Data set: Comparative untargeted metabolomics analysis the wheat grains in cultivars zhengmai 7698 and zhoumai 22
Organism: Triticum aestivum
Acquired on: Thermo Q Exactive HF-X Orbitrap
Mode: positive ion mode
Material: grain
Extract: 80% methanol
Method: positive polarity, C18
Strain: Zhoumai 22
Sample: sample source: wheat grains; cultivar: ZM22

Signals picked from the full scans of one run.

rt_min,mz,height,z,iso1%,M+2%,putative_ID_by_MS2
9.86,247.2419,5.3e8,-,-,-,
9.86,226.2165,1.4e8,-,-,-,
9.86,170.1539,7.8e7,-,-,-,
9.86,156.1383,7.4e7,-,-,-,
9.86,142.1226,5.8e7,-,-,-,
9.86,149.1325,5.2e7,1,13,-,
9.86,128.1070,5.2e7,-,-,-,
9.86,177.1639,3.3e7,-,-,-,
9.86,264.2687,3.1e7,-,-,-,C18H34N+
9.87,563.5502,4.2e9,1,40,8,C36H71N2O2+
9.87,585.5324,6.7e8,1,38,10,
9.87,240.2685,4.2e7,-,-,-,
9.87,282.2788,1.9e10,1,20,2,
9.87,304.2607,1.5e10,1,21,2,
9.87,121.1013,3.5e7,-,-,-,
9.88,266.2558,2.3e8,1,10,-,
9.88,212.2009,1.3e8,1,14,-,
9.88,240.2322,1.2e8,1,17,-,
9.88,198.1853,1.1e8,1,17,-,
9.88,248.2454,1.1e8,1,13,-,
9.88,184.1697,9.4e7,-,-,-,
9.88,135.1168,5.5e7,1,14,-,
9.88,128.1070,4.4e7,-,-,-,
9.88,163.1481,4.1e7,1,15,-,
9.88,442.3901,3.7e7,2,36,-,
9.91,582.5240,7.6e7,2,82,-,
9.91,441.8883,5.4e7,-,-,-,
9.91,507.2692,6.9e7,1,29,-,C22H45NaO9P+
9.91,304.1619,3.1e7,-,-,-,
9.92,282.2972,1.6e8,1,20,-,
9.92,304.2813,1.3e8,1,21,-,
9.92,282.3182,7.0e7,1,20,-,
9.92,304.3048,6.0e7,1,18,-,
9.92,282.2445,5.9e7,1,21,-,
9.92,304.2222,4.9e7,1,20,-,
9.92,282.3622,3.1e7,-,-,-,
9.93,304.2929,5.0e7,-,-,-,
9.93,647.5031,3.1e7,-,-,-,
9.93,529.2509,3.4e7,1,30,-,
9.94,282.2934,9.5e7,-,-,-,
9.94,304.2771,8.8e7,-,-,-,
9.94,397.2922,5.3e7,1,28,-,
9.94,301.2525,4.1e7,-,-,-,
9.96,366.2314,1.2e8,1,21,-,
9.96,372.2484,5.1e7,-,-,-,
9.99,304.2165,3.1e7,1,25,-,
10.02,600.4658,6.1e7,1,40,8,
10.03,319.1943,9.8e7,1,19,2,
10.03,599.4341,4.9e7,1,37,11,
10.04,325.2109,1.0e9,1,20,2,
10.04,351.2204,1.2e8,1,19,2,
10.04,627.4331,1.0e8,1,42,9,
10.04,303.2295,3.1e7,-,-,-,
10.06,379.2812,1.3e9,1,24,3,
10.06,465.2974,3.8e7,1,33,-,
10.07,804.5505,2.0e8,1,52,-,
10.07,807.5693,5.2e7,-,-,-,
10.08,393.1984,5.9e7,1,25,-,
10.09,777.5481,1.3e8,1,49,16,
10.09,461.1860,4.1e7,1,25,5,
10.10,270.2789,1.1e8,1,17,2,C17H36NO+
10.10,292.2609,9.6e7,1,17,-,
10.14,537.5350,6.3e7,1,37,-,C34H69N2O2+
10.17,559.5167,3.7e8,1,38,8,
10.17,149.0121,6.2e7,-,-,-,
10.18,116.9861,3.6e7,-,-,-,
10.19,308.2945,7.0e7,1,22,2,
10.20,330.2763,3.1e8,1,21,2,
10.22,323.2553,1.7e8,1,20,2,
10.24,599.4278,1.0e8,1,39,9,
10.28,367.2816,8.7e7,1,22,3,
10.29,318.2765,8.8e7,1,21,2,
10.29,296.2947,4.4e7,1,20,-,C19H38NO+
10.35,523.3602,4.6e7,1,35,-,
10.39,808.5815,2.7e8,1,51,14,
10.39,806.5650,1.2e8,-,-,-,
10.39,758.5690,5.7e7,1,44,-,PC 34:2; C42H80NO8P [M+H]+
10.39,437.1858,4.1e7,1,20,-,
10.40,615.4949,1.6e9,1,41,9,
10.40,786.5996,4.4e8,1,48,14,PC 36:2; C44H84NO8P [M+H]+
10.40,301.2111,2.5e8,1,17,2,
10.40,575.5030,1.7e8,1,41,9,C37H67O4+
10.40,369.1986,7.6e7,1,20,-,
10.40,327.2204,6.3e7,1,20,-,
10.40,359.2466,6.3e7,1,23,-,
10.40,643.5267,4.5e7,1,41,12,
10.40,579.4333,4.5e7,1,32,6,
10.41,738.5038,7.3e7,1,45,-,
10.41,743.5410,3.6e7,1,47,-,
10.42,760.4859,3.1e7,1,47,-,
10.42,917.7196,3.0e7,-,-,-,C57H98NaO7+
10.47,449.3385,2.0e8,1,32,6,
10.47,427.3568,9.2e7,1,30,6,
10.47,871.5842,8.5e7,1,66,21,C56H80NaO6+
10.48,447.2862,2.3e9,1,32,5,
10.48,425.3046,2.5e8,1,31,5,
10.48,742.5376,8.3e7,-,-,-,PE 36:3; C41H76NO8P [M+H]+
10.48,764.5194,5.8e7,1,49,-,C41H76NO8P [M+Na]+
10.48,601.5187,4.1e7,1,41,-,C39H69O4+
10.49,167.0703,3.6e7,1,10,-,
10.51,445.2712,3.6e7,1,27,-,C28H38NaO3+
10.53,284.2945,4.3e9,1,20,2,
10.53,368.2472,3.5e7,1,19,-,
10.54,306.2764,3.3e9,1,21,2,
10.54,589.5638,2.2e8,1,43,9,
10.54,567.5819,2.0e8,1,41,9,
10.54,465.3337,3.6e7,1,33,-,
10.54,341.3051,3.1e7,1,22,-,
10.59,613.4799,8.5e7,1,41,-,
10.60,413.2657,3.0e8,1,27,4,
10.60,524.3708,1.0e8,1,29,6,
10.61,327.2266,3.9e8,1,19,2,
10.61,941.6165,7.8e7,1,52,18,
10.61,546.3526,7.5e7,1,30,5,
10.61,395.2142,6.0e7,1,21,3,
10.62,353.2360,5.8e7,1,20,-,
10.62,631.4648,3.9e7,1,39,9,
10.63,591.4957,5.3e7,1,37,9,
10.63,463.2015,4.3e7,1,23,-,
10.63,762.5037,3.6e7,1,43,-,
10.63,802.5350,8.9e7,1,46,-,C44H78NNaO8P+
10.63,435.3594,6.6e7,1,30,5,
10.63,935.7303,3.2e7,1,59,21,
10.67,780.5530,1.8e8,1,50,-,
10.67,413.3775,4.6e7,1,31,-,
10.68,341.3049,1.6e8,1,24,4,
10.68,359.3152,6.2e7,1,25,-,MG 18:0; C21H42O4 [M+H]+
10.68,449.2849,6.1e7,1,22,-,
10.68,443.2681,3.5e7,1,24,-,
10.68,739.6055,3.2e7,1,49,13,
10.69,381.2969,4.4e9,1,25,3,
10.69,393.2970,4.5e8,1,24,4,
10.70,690.6002,1.1e8,1,45,10,
10.72,310.3100,4.7e9,1,23,3,
10.72,619.6129,6.8e8,1,44,11,
10.72,293.2837,2.7e8,1,22,3,
10.72,275.2732,8.8e7,1,24,3,C20H35+
10.72,254.2479,3.3e7,1,15,-,
10.73,332.2918,6.5e9,1,23,3,
10.73,641.5950,1.8e8,1,48,10,
10.73,394.2626,4.1e7,1,23,-,
10.74,400.2797,4.0e7,1,26,-,
10.77,332.3156,4.7e7,1,21,-,
10.80,425.3233,4.6e7,1,25,-,
10.83,647.3632,3.7e7,1,42,9,
10.84,616.4986,5.4e8,-,-,-,
10.84,619.5278,3.3e7,1,46,10,
10.86,615.4950,1.3e9,-,-,-,
10.86,857.5141,5.7e7,-,-,-,C43H79O13P [M+Na]+
10.86,435.2867,5.4e7,1,27,4,
10.86,313.2734,5.1e7,1,22,-,
10.86,879.4961,3.9e7,1,51,-,
10.87,575.5030,8.4e7,1,38,-,C37H68O5 [M+H-H2O]+
10.90,613.4799,7.5e7,1,39,-,
10.91,449.3386,4.0e7,1,30,-,
10.92,803.5642,2.5e8,1,47,14,
10.93,1277.9416,7.7e7,1,82,-,
10.93,671.4848,3.7e7,1,43,10,
10.95,405.3723,3.2e7,1,28,-,C27H49O2+
10.96,463.3177,4.9e7,1,32,-,
10.96,1279.9493,3.5e7,-,-,-,
10.97,607.3905,5.0e7,1,45,10,C38H56O4P+
10.98,685.4345,1.2e9,1,47,11,
10.98,663.4528,4.9e8,1,47,11,
10.98,1347.8812,1.5e8,1,95,44,
10.99,701.4086,4.2e7,1,44,17,
11.01,740.5215,1.5e8,1,49,13,PE 36:4; C41H74NO8P [M+H]+
11.02,599.5027,1.2e8,1,40,-,
11.03,1301.9413,1.0e8,1,89,39,
11.04,447.2865,4.9e7,1,29,-,
11.06,939.6003,2.8e8,1,57,18,
11.07,655.4682,3.1e7,1,41,16,
11.08,639.4948,1.6e9,1,44,-,
11.08,351.2866,3.6e7,1,22,-,
11.08,979.5955,3.0e7,1,52,20,
11.09,226.9514,8.7e7,1,4,-,
11.13,736.5329,3.7e7,1,49,11,
11.19,784.4858,5.2e7,1,46,12,
11.21,961.5848,1.3e8,1,59,20,
11.21,671.4851,1.2e8,1,42,-,
11.21,891.7039,8.5e7,1,62,-,
11.22,306.2788,1.1e8,1,21,-,C20H36NO+
11.24,801.5476,9.7e8,1,49,14,
11.24,762.5035,1.0e8,1,44,12,
11.25,641.5066,2.5e8,1,39,9,
11.25,617.5123,1.6e8,1,45,-,C39H69O5+
11.26,329.2424,3.2e7,1,20,-,
11.27,337.2734,4.4e7,1,23,-,C21H37O3+
11.29,565.5662,4.5e7,1,41,9,C36H73N2O2+
11.29,655.4679,3.3e7,1,47,-,
11.30,587.5480,1.9e8,-,-,-,
11.33,673.5006,2.2e8,1,41,10,
11.33,588.5515,7.4e7,-,-,-,
11.37,721.4771,3.0e7,1,44,13,
11.38,312.3256,2.0e8,1,21,3,
11.38,334.3076,1.3e8,1,20,3,
11.38,848.5378,9.6e7,1,46,13,
11.38,967.6313,3.2e7,1,53,22,
11.39,758.5683,2.0e9,1,47,12,PC 34:2; C42H80NO8P [M+H]+
11.39,780.5501,1.1e9,1,47,-,C42H80NNaO8P+
11.46,965.6162,4.3e7,1,59,-,
11.53,133.0345,1.2e8,-,-,-,
11.53,777.5423,3.7e7,2,90,-,
11.57,360.3231,5.6e8,1,23,3,
11.57,338.3413,3.1e8,1,24,3,C22H44NO+
11.58,422.2938,1.7e8,1,27,3,
11.59,641.5112,1.6e8,1,46,11,
11.59,167.0227,1.1e8,-,-,-,
11.59,478.3291,4.1e7,1,24,-,C24H49NO6P+
11.60,398.7616,2.6e8,2,45,-,
11.60,134.9964,1.8e8,-,-,-,
11.64,463.7407,4.7e7,2,49,-,
11.65,135.0328,1.9e8,1,4,-,
11.65,167.0227,1.3e8,-,-,-,
11.65,262.9925,3.1e7,-,-,-,
11.67,408.9279,4.7e7,-,-,-,
11.71,377.7606,5.1e7,2,40,-,
11.72,167.0228,1.4e8,-,-,-,
11.73,246.9437,5.2e8,1,5,2,
11.73,278.9699,3.5e8,1,6,2,
11.73,103.0070,1.8e8,1,2,-,
11.73,136.0043,1.2e8,1,3,-,
11.73,121.0174,9.9e7,-,-,-,
11.73,264.9544,9.8e7,1,5,-,
11.73,376.9016,8.4e7,-,-,-,
11.73,399.7690,7.7e7,2,45,-,
11.73,103.9785,5.3e7,-,-,-,
11.73,506.8597,3.2e7,1,10,-,
11.73,474.8334,3.1e7,1,9,-,
11.74,214.9177,7.8e7,-,-,-,
11.75,117.9895,4.6e7,-,-,-,
11.76,479.2198,4.0e7,2,53,-,
11.79,151.0052,9.2e7,-,-,-,
11.79,132.9583,4.9e7,-,-,-,
11.82,132.9583,5.4e7,-,-,-,
11.83,151.0052,9.6e7,-,-,-,
11.89,151.0053,8.3e7,-,-,-,
11.90,118.9799,1.1e8,-,-,-,
